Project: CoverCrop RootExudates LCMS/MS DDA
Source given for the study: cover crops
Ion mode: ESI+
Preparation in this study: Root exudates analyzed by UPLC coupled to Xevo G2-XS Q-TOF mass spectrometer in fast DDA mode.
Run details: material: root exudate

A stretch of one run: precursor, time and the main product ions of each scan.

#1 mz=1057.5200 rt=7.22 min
163.060;2, 205.156;3, 331.169;2, 341.162;4, 406.188;2, 489.296;3, 553.231;2, 718.412;2, 754.285;2, 885.146;2, 935.460;8, 947.383;2, 969.842;3, 1017.378;2, 1023.520;2, 1040.947;3, 1042.614;2, 1057.524;100

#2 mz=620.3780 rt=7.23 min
106.068;4, 116.050;3, 134.060;97, 135.064;4, 152.071;100, 153.075;4, 173.134;3, 219.171;2, 249.188;9, 434.325;2, 451.323;3, 469.346;2

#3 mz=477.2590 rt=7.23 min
113.062;13, 134.063;10, 207.104;10, 235.159;8, 253.162;9, 263.148;16, 265.159;8, 281.153;100, 282.161;20, 293.194;25, 299.166;11, 311.201;69, 312.200;16, 328.975;8, 423.253;20, 441.267;23, 459.266;8, 459.282;9

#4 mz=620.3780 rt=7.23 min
116.047;2, 116.054;2, 134.060;100, 135.064;7, 152.070;93, 153.077;2, 219.176;2, 249.187;9, 372.217;4, 451.323;3, 469.336;4, 602.389;4

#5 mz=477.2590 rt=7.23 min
123.083;8, 189.090;9, 207.100;16, 235.157;9, 263.143;12, 265.197;8, 271.172;9, 281.158;100, 282.153;9, 293.188;19, 299.161;17, 311.206;79, 312.204;15, 387.234;11, 405.238;11, 405.256;10, 423.257;24, 441.261;13

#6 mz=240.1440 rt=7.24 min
91.057;100, 92.060;10, 116.940;14, 162.022;12, 165.073;14, 165.082;11, 169.991;14, 171.119;12, 182.100;56, 196.113;52, 198.113;13, 210.123;24, 210.139;26, 212.143;11, 224.140;20, 225.146;33, 225.156;30, 240.140;32

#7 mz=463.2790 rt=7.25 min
109.106;2, 113.065;3, 119.090;3, 125.100;3, 133.107;5, 143.090;3, 161.098;7, 167.040;3, 175.112;4, 209.129;3, 219.119;3, 249.165;4, 267.177;100, 268.179;15, 285.193;29, 321.200;3, 338.197;3, 445.292;9

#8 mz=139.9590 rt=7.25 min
67.049;6, 80.942;6, 91.060;8, 100.078;51, 115.051;37, 115.057;100

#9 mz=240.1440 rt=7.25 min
91.055;100, 92.050;5, 92.060;4, 95.000;4, 121.099;4, 121.104;8, 142.900;4, 143.088;3, 158.064;3, 165.070;4, 169.993;6, 180.091;4, 196.114;16, 210.137;16, 213.059;4, 224.138;4, 225.118;5, 225.158;12

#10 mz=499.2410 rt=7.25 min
105.068;31, 117.099;55, 147.120;55, 196.147;51, 225.132;67, 336.268;41, 339.156;53, 343.197;55, 371.221;40, 387.273;62, 396.355;31, 417.241;37, 437.307;31, 441.198;57, 480.304;45, 481.308;79, 481.350;34, 499.235;100

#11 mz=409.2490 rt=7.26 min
101.057;16, 101.062;38, 113.067;11, 157.104;8, 159.122;9, 167.122;9, 179.071;8, 195.121;9, 222.197;7, 238.132;7, 250.187;9, 267.122;8, 267.176;9, 277.221;7, 322.077;13, 369.140;7, 369.171;37, 409.251;100

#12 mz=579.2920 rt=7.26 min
133.083;29, 134.076;100, 137.070;27, 197.141;29, 220.179;34, 261.025;24, 298.145;24, 305.197;26, 374.171;27, 381.985;29, 403.158;31, 416.215;28, 423.296;29, 451.693;28, 454.220;68, 536.180;31, 538.258;52, 538.296;24
